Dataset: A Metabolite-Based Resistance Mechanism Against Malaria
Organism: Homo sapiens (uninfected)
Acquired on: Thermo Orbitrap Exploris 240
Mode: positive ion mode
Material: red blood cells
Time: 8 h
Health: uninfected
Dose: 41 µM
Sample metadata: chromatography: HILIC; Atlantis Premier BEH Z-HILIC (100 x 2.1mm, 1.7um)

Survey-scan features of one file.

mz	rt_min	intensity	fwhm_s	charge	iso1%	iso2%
326.378	5.10	5.3e4	28	-	-	-
132.099	5.11	4.9e5	14	-	-	-
204.154	5.11	7.9e4	24	-	-	-
218.094	5.11	5.7e4	21	-	-	-
306.306	5.11	4.5e4	14	-	-	-
138.115	5.13	2.5e5	16	-	-	-
89.071	5.13	1.9e5	16	-	-	-
173.128	5.13	1.1e5	6	-	-	-
204.101	5.13	9.9e4	17	-	-	-
620.166	5.13	8.6e4	22	-	-	-
257.006	5.13	5.8e4	8	-	-	-
225.126	5.13	5.4e4	18	-	-	-
84.044	5.13	4.6e4	12	-	-	-
269.088	5.13	4.4e4	5	-	-	-
298.033	5.13	4.2e4	4	-	-	-
85.028	5.14	3.0e5	10	-	-	-
102.127	5.14	1.3e5	31	-	-	-
319.116	5.14	9.9e4	13	-	-	-
663.452	5.14	6.6e4	35	-	-	-
235.024	5.14	5.7e4	13	-	-	-
156.113	5.14	5.6e4	20	-	-	-
584.472	5.14	4.9e4	10	-	-	-
307.043	5.16	8.1e4	13	-	-	-
243.279	5.16	7.9e4	30	-	-	-
122.081	5.16	6.3e4	22	-	-	-
681.482	5.16	6.2e4	22	-	-	-
236.022	5.16	5.5e4	5	-	-	-
321.111	5.16	5.3e4	14	-	-	-
223.988	5.16	4.7e4	30	-	-	-
277.048	5.16	4.6e4	16	-	-	-
294.155	5.16	4.5e4	8	-	-	-
209.091	5.17	7.9e4	12	-	-	-
132.099	5.19	3.2e5	9	-	-	-
212.106	5.19	5.8e4	10	-	-	-
79.990	5.19	5.2e4	18	-	-	-
198.160	5.20	6.3e4	20	-	-	-
193.126	5.20	5.9e4	11	-	-	-
204.136	5.22	2.2e5	10	-	-	-
371.315	5.22	4.3e4	8	-	-	-
100.112	5.23	1.2e5	6	-	-	-
226.105	5.23	6.9e4	23	-	-	-
214.253	5.23	4.5e4	26	-	-	-
184.985	5.25	2.7e5	44	-	-	-
242.079	5.25	9.3e4	11	-	-	-
206.123	5.25	5.8e4	9	-	-	-
181.988	5.25	5.8e4	28	-	-	-
102.091	5.25	5.1e4	10	-	-	-
70.065	5.25	4.9e4	20	-	-	-
708.510	5.25	4.3e4	7	-	-	-
192.123	5.26	5.0e5	42	-	-	-
204.132	5.26	4.6e5	5	-	-	-
476.306	5.26	5.0e4	32	-	-	-
202.180	5.26	4.7e4	10	-	-	-
195.122	5.28	4.4e5	25	-	-	-
118.086	5.28	3.1e5	35	-	-	-
204.136	5.28	1.7e5	6	-	-	-
188.128	5.28	1.4e5	60	-	-	-
194.117	5.29	1.5e5	7	-	-	-
104.107	5.29	1.5e5	33	-	-	-
159.149	5.29	9.5e4	15	-	-	-
707.489	5.29	8.1e4	21	-	-	-
160.097	5.29	7.4e4	10	-	-	-
368.219	5.29	6.0e4	34	-	-	-
218.138	5.29	4.4e4	19	-	-	-
192.123	5.31	4.8e5	42	-	-	-
202.144	5.31	2.7e5	14	1	12	-
111.091	5.31	2.5e5	43	-	-	-
374.301	5.31	9.1e4	12	1	31	-
336.169	5.31	8.6e4	20	-	-	-
331.118	5.31	4.2e4	10	-	-	-
76.039	5.33	3.0e5	5	-	-	-
83.060	5.33	2.3e5	56	-	-	-
202.155	5.34	1.9e5	4	-	-	-
79.021	5.36	3.8e5	7	-	-	-
330.088	5.36	1.2e5	17	-	-	-
142.086	5.36	1.1e5	15	-	-	-
125.107	5.36	5.7e4	19	-	-	-
182.057	5.37	3.6e5	4	-	-	-
76.039	5.37	3.2e5	7	-	-	-
397.153	5.37	8.1e4	35	-	-	-
144.097	5.39	2.9e5	4	1	13	-
260.106	5.39	1.4e5	14	-	-	-
176.128	5.40	1.6e5	5	-	-	-
262.085	5.40	7.7e4	14	-	-	-
439.381	5.40	4.2e4	17	-	-	-
92.110	5.42	4.0e5	6	-	-	-
79.021	5.42	3.6e5	14	-	-	-
314.114	5.42	5.5e4	9	-	-	-
347.217	5.43	9.5e4	17	-	-	-
309.118	5.43	6.4e4	27	-	-	-
217.154	5.45	6.2e4	18	-	-	-
76.039	5.46	3.0e5	34	-	-	-
139.122	5.46	7.0e4	19	-	-	-
144.081	5.46	4.7e4	22	-	-	-
700.137	5.48	6.0e4	22	1	53	-
130.086	5.50	2.7e5	9	-	-	-
260.124	5.50	1.8e5	13	1	18	-
144.124	5.50	7.2e4	19	-	-	-
192.039	5.50	6.9e4	16	-	-	-
122.071	5.51	9.9e4	18	-	-	-
